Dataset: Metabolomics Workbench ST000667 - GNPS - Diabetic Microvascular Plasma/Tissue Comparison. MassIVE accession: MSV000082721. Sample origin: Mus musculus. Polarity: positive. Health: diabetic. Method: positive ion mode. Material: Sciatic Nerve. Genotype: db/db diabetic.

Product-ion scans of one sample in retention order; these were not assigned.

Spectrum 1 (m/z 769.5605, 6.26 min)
184.0725 42
597.4773 7
626.5142 5
627.5203 6
628.5215 5
721.4708 14
758.5609 100
759.5730 9
760.5671 5
762.6043 9

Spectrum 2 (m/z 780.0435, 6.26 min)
184.0739 49
185.0779 7
597.4786 9
624.5115 5
720.5458 9
721.4844 6
721.5515 100
758.5682 52
759.5699 54
760.5646 19

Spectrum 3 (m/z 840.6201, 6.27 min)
184.0735 13
655.5590 8
699.5327 8
782.5655 100
840.6122 17

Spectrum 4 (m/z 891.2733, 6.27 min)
59.0629 7
184.0734 9
705.5779 100
705.6210 5
706.5850 46
782.5528 8
832.5742 61
833.5775 11
833.5992 5
891.2733 88

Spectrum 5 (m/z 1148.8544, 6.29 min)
623.4941 26
746.5700 26
747.5606 17
758.5620 100
759.5811 69
760.5731 47
764.5176 29
765.5264 34
780.5483 52
781.5506 28

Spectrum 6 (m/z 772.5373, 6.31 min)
336.2905 9
339.2903 53
383.2602 2
385.2744 17
388.2618 7
434.2661 3
506.2871 2
587.5381 6
631.5050 6
772.5402 100

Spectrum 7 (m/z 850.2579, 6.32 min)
281.0526 34
355.0716 100
371.1025 85
445.1231 96
550.4974 23
576.5052 49
578.5214 34
650.5154 37
791.5643 31
815.2083 36

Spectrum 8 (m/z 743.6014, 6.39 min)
184.0733 33
262.2524 10
528.5098 5
546.5251 17
600.5065 14
601.5045 16
602.5115 72
708.5750 46
726.5860 27
743.5981 100

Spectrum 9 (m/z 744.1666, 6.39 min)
184.0732 92
262.2530 33
546.5104 21
546.5325 19
600.5051 29
601.5055 28
602.5096 100
603.5369 54
708.5753 88
726.5845 64

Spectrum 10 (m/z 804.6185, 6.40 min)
184.0732 13
746.5668 100
804.6172 21

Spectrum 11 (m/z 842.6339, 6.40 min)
184.0735 13
784.5827 100
842.6317 17

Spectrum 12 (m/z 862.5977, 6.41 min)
184.0730 11
264.2686 18
602.5848 24
677.5458 68
764.6417 100
765.5845 11
780.5539 13
782.6426 15
784.5789 11
804.6109 15

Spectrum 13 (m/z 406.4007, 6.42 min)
135.1140 5
281.0461 3
281.0580 7
371.2781 16
371.3605 16
406.4003 100

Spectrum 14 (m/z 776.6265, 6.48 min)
184.0733 16
591.5316 22
635.5378 6
718.5704 100
776.6175 17

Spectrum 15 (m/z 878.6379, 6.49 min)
184.0744 12
605.5474 16
606.5475 21
693.5793 26
734.5927 10
791.4845 8
791.5512 20
820.5797 100
861.4312 9
878.6283 29

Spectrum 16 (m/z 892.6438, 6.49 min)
184.0734 10
707.5835 10
832.5297 11
834.5953 100
892.6320 15

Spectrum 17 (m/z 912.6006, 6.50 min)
184.0731 10
718.5699 100
852.5633 4
912.5980 24

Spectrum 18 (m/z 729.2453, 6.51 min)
302.3052 13
313.2658 23
313.2815 7
339.2926 14
523.4683 34
548.5345 96
549.5485 9
566.5395 100
587.5101 22
710.5977 20

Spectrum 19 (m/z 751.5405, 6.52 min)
125.0000 5
184.0732 100
185.0778 8
478.3280 8
496.3383 8
579.5348 39
610.5281 25
734.5653 63
749.1632 6
751.5326 27

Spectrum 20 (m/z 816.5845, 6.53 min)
184.0729 10
631.5630 95
675.5334 19
756.5485 8
816.5781 100

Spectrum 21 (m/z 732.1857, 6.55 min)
86.0982 3
125.0009 4
184.0740 100
713.5951 4

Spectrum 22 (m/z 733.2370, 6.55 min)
86.0985 2
125.0009 4
184.0741 100
185.0768 16
714.5983 3

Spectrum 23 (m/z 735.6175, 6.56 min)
86.0986 4
125.0010 9
184.0743 100
184.9630 4
185.0768 41
479.3320 2
496.3393 2
497.3430 4
552.5056 2
733.2105 14

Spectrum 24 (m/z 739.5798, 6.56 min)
184.0736 10
185.0758 11
186.0762 10
187.0842 3
188.0787 3
340.2906 5
341.2910 4
342.2938 2
598.5264 14
739.5791 100

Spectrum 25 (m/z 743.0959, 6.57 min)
184.0741 11
601.5175 100
602.5211 5
734.5668 30

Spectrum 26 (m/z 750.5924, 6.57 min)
184.0740 9
364.2607 33
365.2647 40
366.2667 19
385.2737 52
386.2775 100
387.2796 72
608.5104 7
609.5132 51
732.5231 7

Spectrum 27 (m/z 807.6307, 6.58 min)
184.0733 32
385.2735 4
386.2865 4
580.5367 3
605.5488 24
734.5683 3
748.4850 3
749.5266 16
790.5453 20
807.6318 100

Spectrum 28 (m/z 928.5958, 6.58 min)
184.0739 11
734.5675 100
928.5941 27

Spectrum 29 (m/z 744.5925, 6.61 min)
184.0737 23
252.2690 7
264.2693 30
534.5246 13
546.5234 57
548.5381 9
564.5337 64
582.5435 7
726.5852 100
744.5893 81

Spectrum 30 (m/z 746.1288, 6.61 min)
184.0734 16
264.2682 22
265.2718 15
535.5267 7
546.5234 7
547.5263 37
549.4855 5
564.5326 7
565.5372 39
727.5900 100
